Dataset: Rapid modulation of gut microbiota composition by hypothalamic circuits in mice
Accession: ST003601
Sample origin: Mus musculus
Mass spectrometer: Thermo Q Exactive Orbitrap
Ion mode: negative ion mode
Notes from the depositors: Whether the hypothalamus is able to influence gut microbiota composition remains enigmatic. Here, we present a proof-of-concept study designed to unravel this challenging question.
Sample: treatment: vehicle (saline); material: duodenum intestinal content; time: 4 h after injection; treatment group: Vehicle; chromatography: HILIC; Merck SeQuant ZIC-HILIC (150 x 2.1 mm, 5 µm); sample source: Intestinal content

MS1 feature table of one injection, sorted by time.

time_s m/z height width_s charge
1299 90.9815 4.1e5 32 -
1299 180.0675 6.2e4 23 -
1299 69.0094 5.4e4 39 -
1299 208.0549 3.4e4 45 -
1299 172.9422 3.1e4 68 -
1299 286.9697 3.0e4 19 -
1302 62.9853 3.5e4 77 -
1302 192.8563 3.1e4 19 -
1306 128.8794 5.6e4 142 -
1306 72.9933 5.0e4 138 -
1306 148.9812 4.2e4 45 -
1306 172.9867 3.8e4 26 -
1306 135.0519 3.6e4 29 -
1306 144.0467 3.4e4 52 -
1309 84.9437 4.4e4 81 -
1309 315.8334 3.6e4 71 -
1309 241.9895 3.0e4 23 -
1312 201.1253 1.2e5 13 -
1312 117.0571 7.2e4 110 -
1312 199.8057 4.3e4 64 -
1312 173.9665 2.9e4 19 -
1312 169.0881 2.4e4 35 -
1315 235.9265 3.9e4 35 -
1315 125.0368 3.9e4 32 -
1315 238.9320 3.3e4 26 -
1318 68.9958 3.0e5 16 -
1318 92.9755 1.6e5 590 -
1318 96.9611 7.0e4 116 -
1318 313.0985 6.9e4 125 -
1318 137.0468 4.4e4 58 -
1318 102.9497 4.3e4 71 -
1322 90.9815 4.4e5 26 -
1322 228.9992 1.7e5 58 -
1322 94.9726 6.2e4 39 -
1322 125.8740 3.9e4 96 -
1325 84.9912 4.9e4 77 -
1328 130.0885 1.9e5 19 -
1328 74.0249 3.6e4 23 -
1328 181.0375 3.2e4 26 -
1328 179.9037 3.2e4 29 -
1331 91.9908 8.2e4 29 -
1331 146.0294 4.4e4 48 -
1331 187.0986 3.5e4 48 -
1331 73.9708 2.4e4 68 -
1334 188.9501 9.6e4 55 -
1334 453.2860 6.7e4 129 -
1334 116.9085 3.8e4 29 -
1334 201.0387 3.7e4 26 -
1334 177.9064 2.9e4 35 -
1338 90.9806 3.4e5 13 -
1338 316.8746 4.6e4 29 -
1338 177.0414 4.3e4 71 -
1341 183.8492 6.0e4 308 -
1341 142.9829 3.9e4 103 -
1341 199.8057 3.7e4 19 -
1344 68.9958 3.1e5 26 -
1344 224.9092 1.2e5 157 -
1344 210.8679 7.7e4 113 -
1344 143.0363 3.4e4 29 -
1347 226.0654 6.5e4 119 -
1347 216.8842 4.4e4 29 -
1347 88.0046 4.2e4 35 -
1347 145.8633 3.6e4 61 -
1347 236.0053 3.1e4 26 -
1351 91.0270 3.5e5 16 -
1351 156.0677 4.2e4 36 -
1351 185.0577 3.8e4 19 -
1354 187.8732 7.8e4 51 -
1354 126.8823 7.5e4 55 -
1354 265.8772 5.4e4 87 -
1354 136.0358 4.9e4 29 -
1357 312.0950 4.4e5 904 -
1357 146.9398 2.6e5 180 -
1357 275.9060 7.6e4 151 -
1357 241.9165 5.4e4 26 -
1357 235.9266 5.1e4 67 -
1357 136.9111 4.6e4 129 -
1357 195.9064 3.7e4 35 -
1360 190.9293 8.2e5 170 1
1360 87.0094 3.7e5 947 -
1360 172.8688 1.1e5 209 -
1360 182.9976 9.4e4 52 -
1360 240.9111 8.6e4 48 -
1360 187.8710 7.7e4 61 -
1360 326.9036 7.7e4 80 -
1360 191.8627 5.7e4 61 -
1360 182.8975 4.7e4 74 -
1360 214.8915 4.1e4 80 -
1360 188.8587 4.0e4 90 -
1364 207.9192 2.0e5 170 -
1364 258.9156 1.6e5 142 -
1364 92.0351 8.5e4 619 -
1364 292.8963 6.4e4 51 -
1364 188.9339 5.9e4 212 -
1364 132.0679 4.4e4 87 -
1364 139.8738 3.9e4 26 -
1364 213.9173 3.5e4 55 -
1364 210.9324 2.8e4 23 -
1367 75.0090 4.4e5 426 -
1367 91.0279 4.4e5 61 -
